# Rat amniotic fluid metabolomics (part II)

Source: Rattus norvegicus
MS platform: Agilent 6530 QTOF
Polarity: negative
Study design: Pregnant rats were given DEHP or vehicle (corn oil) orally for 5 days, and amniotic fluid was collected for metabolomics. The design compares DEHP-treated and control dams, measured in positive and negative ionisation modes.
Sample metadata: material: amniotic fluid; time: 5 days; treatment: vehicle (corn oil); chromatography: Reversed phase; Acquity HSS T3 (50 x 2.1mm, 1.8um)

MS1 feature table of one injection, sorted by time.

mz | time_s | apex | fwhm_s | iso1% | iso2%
207.836 | 1340 | 1.7e3 | 4 | - | -
492.113 | 1340 | 1.7e3 | 4 | 38 | 87
121.905 | 1340 | 1.6e3 | 10 | - | -
297.152 | 1340 | 1.5e3 | 15 | - | -
445.215 | 1340 | 1.2e3 | 4 | - | -
372.901 | 1340 | 1.1e3 | 4 | - | -
750.320 | 1340 | 1.0e3 | 3 | - | -
232.916 | 1340 | 9.9e2 | 4 | - | -
145.926 | 1341 | 3.9e3 | 32 | - | -
502.148 | 1341 | 2.5e3 | 5 | - | -
516.154 | 1341 | 2.3e3 | 6 | - | -
662.277 | 1341 | 2.2e3 | 5 | 38 | -
321.242 | 1341 | 1.3e3 | 3 | - | -
440.885 | 1341 | 1.1e3 | 5 | - | -
170.871 | 1341 | 1.4e3 | 10 | - | -
658.335 | 1342 | 4.8e3 | 4 | 39 | -
165.895 | 1342 | 1.9e3 | 19 | - | -
215.032 | 1342 | 1.4e3 | 14 | - | -
788.289 | 1342 | 1.2e3 | 6 | 51 | -
648.305 | 1342 | 1.1e3 | 8 | - | -
726.315 | 1342 | 1.1e3 | 4 | - | -
386.283 | 1342 | 1.1e3 | 3 | - | -
457.144 | 1342 | 1.0e3 | 8 | - | -
720.295 | 1342 | 2.4e3 | 4 | 43 | -
650.299 | 1342 | 1.0e3 | 5 | - | -
171.138 | 1342 | 9.8e2 | 14 | - | -
624.305 | 1343 | 5.6e3 | 4 | 29 | 45
506.326 | 1343 | 4.4e3 | 4 | - | -
611.438 | 1343 | 1.4e3 | 2 | - | -
754.263 | 1343 | 1.2e3 | 5 | 50 | 45
363.254 | 1343 | 1.1e3 | 2 | - | -
504.306 | 1343 | 1.0e3 | 3 | - | -
467.169 | 1343 | 9.9e2 | 6 | - | -
666.269 | 1343 | 9.7e2 | 5 | 53 | -
764.292 | 1343 | 4.3e3 | 4 | 36 | -
832.277 | 1343 | 2.5e3 | 4 | 36 | -
770.308 | 1343 | 2.0e3 | 6 | - | -
686.277 | 1343 | 1.9e3 | 6 | 42 | 53
692.291 | 1343 | 1.7e3 | 5 | 40 | 49
231.932 | 1343 | 1.4e3 | 13 | - | -
89.025 | 1343 | 1.0e3 | 3 | - | -
481.186 | 1343 | 1.0e3 | 4 | - | -
546.283 | 1344 | 5.6e3 | 4 | 29 | -
275.201 | 1344 | 5.3e3 | 3 | - | -
102.936 | 1344 | 2.5e3 | 3 | - | -
578.220 | 1344 | 2.4e3 | 4 | - | -
714.278 | 1344 | 1.8e3 | 5 | 39 | 57
483.239 | 1344 | 1.8e3 | 3 | - | -
536.254 | 1344 | 1.4e3 | 4 | - | -
957.598 | 1344 | 1.2e3 | 2 | - | -
225.060 | 1344 | 1.0e3 | 8 | - | -
301.220 | 1344 | 2.1e3 | 3 | - | -
201.889 | 1344 | 1.3e3 | 3 | - | -
427.259 | 1345 | 1.1e3 | 8 | - | -
182.900 | 1345 | 1.0e3 | 25 | - | -
792.576 | 1345 | 2.7e3 | 3 | 54 | -
251.202 | 1345 | 1.9e3 | 3 | - | -
469.170 | 1345 | 9.8e2 | 10 | - | -
552.310 | 1346 | 3.3e3 | 3 | 32 | -
630.335 | 1346 | 1.7e3 | 3 | 43 | 47
363.176 | 1346 | 3.7e3 | 3 | - | -
748.548 | 1346 | 2.7e3 | 3 | 36 | -
348.101 | 1346 | 2.5e3 | 4 | - | -
307.204 | 1346 | 2.0e3 | 3 | - | -
198.931 | 1346 | 1.5e3 | 16 | - | -
218.961 | 1346 | 1.4e3 | 4 | - | -
487.119 | 1346 | 1.4e3 | 4 | - | -
625.319 | 1346 | 1.2e3 | 3 | - | -
323.197 | 1346 | 1.1e3 | 4 | - | -
373.134 | 1346 | 1.0e3 | 3 | - | -
155.004 | 1346 | 9.8e2 | 9 | - | -
559.475 | 1347 | 5.7e3 | 4 | 36 | 23
425.147 | 1347 | 5.3e3 | 4 | 17 | -
285.161 | 1347 | 4.5e3 | 3 | - | -
477.391 | 1347 | 4.3e3 | 3 | - | -
538.332 | 1347 | 4.0e3 | 3 | - | -
365.103 | 1347 | 3.9e3 | 3 | 24 | 91
607.343 | 1347 | 3.7e3 | 3 | - | -
524.335 | 1347 | 3.4e3 | 3 | - | -
400.160 | 1347 | 2.8e3 | 4 | - | -
582.358 | 1347 | 2.7e3 | 3 | 44 | -
493.134 | 1347 | 2.6e3 | 4 | - | -
967.005 | 1347 | 2.5e3 | 5 | - | -
347.116 | 1347 | 2.3e3 | 4 | - | -
357.071 | 1347 | 2.2e3 | 3 | - | -
337.206 | 1347 | 2.1e3 | 3 | - | -
355.074 | 1347 | 2.0e3 | 3 | - | -
414.136 | 1347 | 1.8e3 | 3 | - | -
342.149 | 1347 | 1.7e3 | 4 | - | -
561.121 | 1347 | 1.6e3 | 4 | - | -
455.411 | 1347 | 1.5e3 | 2 | - | -
415.123 | 1347 | 1.4e3 | 4 | - | -
381.134 | 1347 | 1.3e3 | 3 | - | -
443.117 | 1347 | 1.3e3 | 3 | - | -
329.181 | 1347 | 1.3e3 | 6 | - | -
549.306 | 1347 | 1.2e3 | 2 | - | -
739.537 | 1347 | 1.1e3 | 2 | - | -
608.337 | 1347 | 2.6e3 | 2 | 34 | -
504.276 | 1347 | 2.3e3 | 3 | - | -
605.479 | 1347 | 1.5e3 | 2 | - | -
391.464 | 1347 | 1.4e3 | 4 | - | -
287.156 | 1347 | 1.2e3 | 4 | - | -
555.108 | 1347 | 1.2e3 | 6 | - | -
536.212 | 1347 | 1.0e3 | 3 | - | -
606.333 | 1348 | 5.1e3 | 3 | - | -
684.348 | 1348 | 3.3e3 | 3 | 43 | -
596.302 | 1348 | 2.9e3 | 2 | - | -
628.237 | 1348 | 1.7e3 | 3 | 45 | -
135.898 | 1348 | 1.3e3 | 8 | - | -
447.281 | 1348 | 1.1e3 | 5 | - | -
674.318 | 1348 | 1.0e3 | 4 | - | -
664.289 | 1348 | 9.8e2 | 3 | - | -
586.269 | 1348 | 1.0e3 | 3 | - | -
466.296 | 1349 | 2.5e3 | 2 | - | -
544.316 | 1349 | 1.9e3 | 2 | - | -
622.334 | 1349 | 1.3e3 | 5 | - | -
149.918 | 1349 | 1.2e3 | 23 | - | -
431.178 | 1349 | 2.0e3 | 5 | 46 | -
524.327 | 1349 | 1.3e3 | 2 | - | -
446.210 | 1349 | 1.0e3 | 16 | - | -
164.927 | 1350 | 3.1e3 | 15 | - | -
518.320 | 1350 | 1.4e3 | 3 | - | -
588.331 | 1350 | 1.3e3 | 10 | - | -
372.901 | 1350 | 1.3e3 | 14 | - | -
584.320 | 1350 | 1.0e3 | 3 | - | -
712.437 | 1350 | 1.0e3 | 4 | - | -
516.322 | 1351 | 3.2e3 | 3 | - | -
438.301 | 1351 | 2.6e3 | 4 | - | -
594.348 | 1351 | 2.2e3 | 3 | - | -
582.331 | 1351 | 1.8e3 | 3 | 40 | -
494.111 | 1351 | 1.5e3 | 11 | - | -
395.245 | 1351 | 1.5e3 | 5 | - | -
407.177 | 1351 | 1.1e3 | 3 | - | -
377.138 | 1351 | 9.9e2 | 3 | - | -
983.992 | 1351 | 2.5e3 | 3 | - | -
365.242 | 1351 | 1.8e3 | 4 | - | -
518.153 | 1351 | 1.4e3 | 11 | - | -
218.959 | 1351 | 1.1e3 | 9 | - | -
205.839 | 1351 | 1.1e3 | 10 | - | -
120.039 | 1351 | 1.1e3 | 4 | - | -
347.260 | 1352 | 3.4e3 | 3 | - | -
554.331 | 1352 | 3.0e3 | 2 | - | -
310.930 | 1352 | 2.4e3 | 15 | - | -
192.928 | 1352 | 2.1e3 | 14 | - | -
304.914 | 1352 | 1.8e3 | 14 | - | -
664.417 | 1352 | 1.3e3 | 4 | - | -
440.889 | 1352 | 1.3e3 | 12 | - | -
504.309 | 1352 | 2.3e3 | 4 | 31 | -
378.918 | 1352 | 1.7e3 | 12 | - | -
445.211 | 1352 | 1.6e3 | 15 | - | -
550.352 | 1352 | 1.5e3 | 3 | - | -
506.136 | 1352 | 1.4e3 | 8 | - | -
530.294 | 1353 | 2.1e3 | 2 | - | -
417.297 | 1353 | 9.6e2 | 12 | - | -
297.243 | 1353 | 4.4e3 | 4 | 21 | -
102.933 | 1353 | 3.4e3 | 4 | - | -
497.256 | 1353 | 1.9e3 | 4 | - | -
492.116 | 1353 | 1.3e3 | 12 | - | -
488.158 | 1353 | 1.3e3 | 12 | - | -
138.895 | 1353 | 1.3e3 | 16 | - | -
115.953 | 1353 | 1.2e3 | 12 | - | -
802.424 | 1353 | 1.0e3 | 13 | - | -
636.351 | 1354 | 4.2e3 | 3 | 30 | -
401.151 | 1354 | 2.6e3 | 4 | 24 | -
353.143 | 1354 | 2.3e3 | 4 | 38 | -
698.318 | 1354 | 1.4e3 | 3 | - | -
654.311 | 1354 | 1.3e3 | 2 | - | -
704.339 | 1354 | 1.2e3 | 2 | - | -
321.204 | 1354 | 4.1e3 | 4 | 30 | -
599.507 | 1354 | 3.1e3 | 5 | 53 | -
102.953 | 1354 | 2.5e3 | 4 | - | -
451.163 | 1354 | 2.2e3 | 4 | - | -
585.492 | 1354 | 2.1e3 | 5 | 54 | -
372.119 | 1354 | 1.5e3 | 3 | - | -
393.119 | 1354 | 1.5e3 | 3 | - | -
313.171 | 1354 | 1.4e3 | 10 | - | -
426.170 | 1354 | 1.3e3 | 5 | - | -
451.340 | 1354 | 1.1e3 | 6 | - | -
519.156 | 1354 | 9.9e2 | 6 | - | -
694.429 | 1355 | 3.5e3 | 4 | 35 | 12
299.229 | 1355 | 2.7e3 | 3 | - | -
391.124 | 1355 | 1.6e3 | 3 | - | -
716.427 | 1355 | 1.3e3 | 5 | 39 | 58
394.295 | 1355 | 1.3e3 | 12 | - | -
519.150 | 1355 | 1.2e3 | 4 | 52 | -
405.297 | 1355 | 9.7e2 | 17 | - | -
171.138 | 1355 | 1.3e3 | 6 | - | -
512.199 | 1355 | 1.2e3 | 10 | - | -
542.336 | 1356 | 3.0e3 | 3 | 28 | -
507.150 | 1356 | 1.2e3 | 5 | - | -
464.315 | 1356 | 1.2e3 | 6 | - | -
375.274 | 1356 | 4.4e3 | 3 | 20 | -
632.347 | 1356 | 2.6e3 | 3 | - | -
101.023 | 1356 | 2.5e3 | 5 | - | -
287.221 | 1356 | 2.1e3 | 5 | - | -
371.173 | 1356 | 2.1e3 | 3 | - | -
370.143 | 1356 | 1.7e3 | 6 | - | -
710.367 | 1356 | 1.5e3 | 3 | - | -
439.164 | 1356 | 1.4e3 | 4 | - | -
634.349 | 1356 | 1.3e3 | 2 | - | -
